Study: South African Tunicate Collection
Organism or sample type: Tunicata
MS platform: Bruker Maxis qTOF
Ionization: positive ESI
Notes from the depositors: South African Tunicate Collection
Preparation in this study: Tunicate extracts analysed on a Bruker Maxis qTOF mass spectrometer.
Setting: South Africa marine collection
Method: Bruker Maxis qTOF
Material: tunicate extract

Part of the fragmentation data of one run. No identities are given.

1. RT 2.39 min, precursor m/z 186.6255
67.007 / 7.27 | 98.977 / 10.78 | 101.021 / 12.03 | 102.994 / 17.30 | 119.028 / 10.28 | 121.010 / 5.51 | 139.018 / 8.90 | 145.008 / 66.06 | 148.016 / 5.51 | 163.018 / 100.00 | 181.030 / 16.16

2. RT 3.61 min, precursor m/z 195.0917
100.933 / 5.73 | 103.056 / 6.23 | 110.074 / 6.63 | 166.029 / 6.13 | 168.087 / 4.12 | 178.063 / 7.64 | 179.079 / 5.83 | 193.157 / 12.36 | 195.092 / 100.00

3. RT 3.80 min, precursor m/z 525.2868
467.795 / 5.22 | 525.287 / 100.00

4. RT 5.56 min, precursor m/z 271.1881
65.026 / 3.84 | 135.080 / 5.72 | 175.109 / 2.47 | 189.121 / 3.19 | 210.127 / 4.16 | 217.006 / 3.77 | 219.103 / 3.19 | 235.134 / 31.15 | 236.138 / 6.50 | 237.144 / 3.19 | 250.109 / 3.06 | 253.146 / 2.54 | 253.217 / 2.47 | 255.005 / 2.86 | 258.091 / 3.77 | 269.223 / 3.38 | 271.189 / 100.00

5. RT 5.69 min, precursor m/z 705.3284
149.062 / 7.76 | 163.113 / 7.26 | 261.081 / 31.69 | 262.084 / 7.23 | 279.091 / 31.23 | 280.094 / 8.94 | 297.101 / 33.74 | 298.101 / 8.51 | 339.079 / 4.26 | 357.090 / 13.02 | 375.102 / 21.29 | 393.114 / 29.13 | 394.115 / 4.01 | 483.204 / 100.00 | 484.207 / 31.03 | 485.206 / 7.80 | 505.145 / 12.41 | 506.142 / 6.05 | 523.152 / 8.05 | 541.165 / 15.75 | 542.169 / 4.47 | 579.214 / 4.61 | 597.229 / 19.21 | 598.228 / 7.37 | 635.277 / 4.97 | 653.290 / 22.72 | 654.295 / 6.90 | 691.345 / 3.47

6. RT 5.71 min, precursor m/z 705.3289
149.060 / 5.53 | 163.113 / 10.36 | 261.080 / 41.92 | 262.080 / 5.37 | 279.090 / 50.15 | 280.094 / 11.95 | 297.102 / 46.83 | 298.103 / 8.40 | 357.093 / 13.90 | 375.101 / 21.25 | 376.100 / 4.12 | 393.112 / 22.34 | 427.135 / 6.62 | 428.137 / 3.96 | 463.135 / 5.66 | 483.205 / 100.00 | 484.210 / 34.42 | 485.213 / 6.93 | 505.141 / 12.46 | 523.156 / 4.79 | 541.162 / 17.07 | 542.170 / 4.03 | 597.228 / 19.85 | 598.237 / 5.37 | 635.271 / 4.06 | 653.288 / 31.52 | 654.286 / 8.15 | 691.337 / 5.24

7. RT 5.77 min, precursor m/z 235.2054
120.079 / 4.40 | 122.072 / 4.71 | 123.077 / 8.86 | 132.956 / 3.58 | 135.084 / 4.90 | 136.088 / 14.00 | 137.096 / 8.11 | 145.094 / 3.52 | 147.081 / 4.08 | 148.112 / 2.89 | 149.097 / 5.34 | 150.101 / 3.33 | 151.111 / 5.65 | 159.115 / 3.33 | 163.075 / 3.70 | 163.113 / 3.02 | 175.107 / 3.64 | 177.096 / 2.89 | 177.153 / 4.08 | 189.131 / 2.95 | 191.104 / 2.95 | 195.098 / 4.14 | 220.144 / 3.70 | 227.054 / 2.89 | 233.085 / 3.02 | 233.121 / 4.84 | 233.187 / 4.02 | 235.207 / 100.00

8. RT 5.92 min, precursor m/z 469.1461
139.069 / 3.77 | 164.922 / 4.83 | 207.833 / 4.91 | 233.077 / 3.69 | 245.069 / 5.57 | 245.114 / 8.76 | 247.132 / 10.24 | 247.170 / 6.06 | 261.112 / 3.85 | 269.156 / 5.90 | 277.068 / 4.75 | 279.098 / 3.11 | 298.057 / 4.26 | 301.081 / 3.77 | 317.110 / 4.83 | 439.262 / 3.11 | 467.194 / 3.36 | 467.266 / 3.20 | 469.147 / 100.00

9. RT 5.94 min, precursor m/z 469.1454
154.065 / 5.33 | 157.087 / 5.60 | 218.101 / 5.33 | 219.100 / 4.50 | 233.075 / 7.17 | 245.080 / 16.81 | 245.114 / 19.37 | 245.155 / 5.51 | 246.078 / 11.57 | 246.119 / 4.32 | 247.093 / 4.68 | 247.131 / 100.00 | 248.138 / 27.00 | 251.119 / 4.68 | 259.133 / 5.05 | 262.111 / 5.69 | 265.142 / 5.79 | 277.177 / 4.22 | 324.036 / 5.33 | 365.179 / 4.78 | 467.205 / 3.95 | 469.149 / 46.92

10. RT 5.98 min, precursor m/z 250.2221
112.086 / 11.46 | 121.063 / 13.55 | 122.076 / 14.31 | 123.040 / 12.02 | 128.060 / 12.41 | 133.000 / 12.22 | 135.079 / 14.31 | 136.091 / 18.52 | 137.065 / 11.26 | 137.097 / 15.26 | 138.091 / 10.88 | 145.066 / 17.37 | 147.120 / 12.60 | 149.095 / 10.88 | 151.113 / 9.35 | 163.112 / 15.65 | 164.111 / 10.88 | 173.095 / 25.00 | 177.130 / 12.41 | 199.070 / 10.31 | 203.112 / 11.26 | 231.126 / 11.26 | 235.099 / 17.18 | 235.168 / 11.64 | 238.269 / 11.84 | 245.285 / 12.22 | 248.230 / 12.02 | 250.226 / 100.00

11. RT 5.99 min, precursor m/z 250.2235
113.042 / 23.37 | 122.074 / 16.84 | 130.941 / 20.62 | 136.089 / 37.44 | 137.097 / 35.38 | 143.087 / 29.55 | 145.065 / 26.79 | 149.095 / 47.07 | 151.112 / 22.34 | 155.096 / 20.28 | 156.097 / 19.24 | 161.094 / 19.93 | 165.131 / 19.93 | 171.079 / 18.56 | 171.119 / 39.17 | 174.103 / 20.28 | 175.079 / 22.68 | 178.149 / 20.96 | 189.091 / 27.48 | 193.089 / 28.17 | 193.121 / 24.06 | 204.097 / 22.34 | 231.145 / 17.87 | 235.134 / 18.56 | 235.168 / 19.93 | 248.203 / 30.23 | 248.229 / 19.24 | 250.223 / 100.00

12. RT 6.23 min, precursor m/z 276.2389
123.080 / 35.97 | 132.955 / 19.02 | 136.087 / 16.95 | 137.096 / 46.69 | 149.100 / 17.36 | 163.114 / 19.83 | 164.116 / 16.95 | 187.090 / 27.27 | 191.999 / 23.98 | 201.052 / 20.66 | 210.124 / 24.80 | 218.189 / 24.39 | 234.956 / 23.57 | 235.167 / 30.59 | 246.137 / 21.91 | 259.204 / 36.37 | 269.085 / 28.11 | 274.280 / 17.36 | 276.243 / 100.00
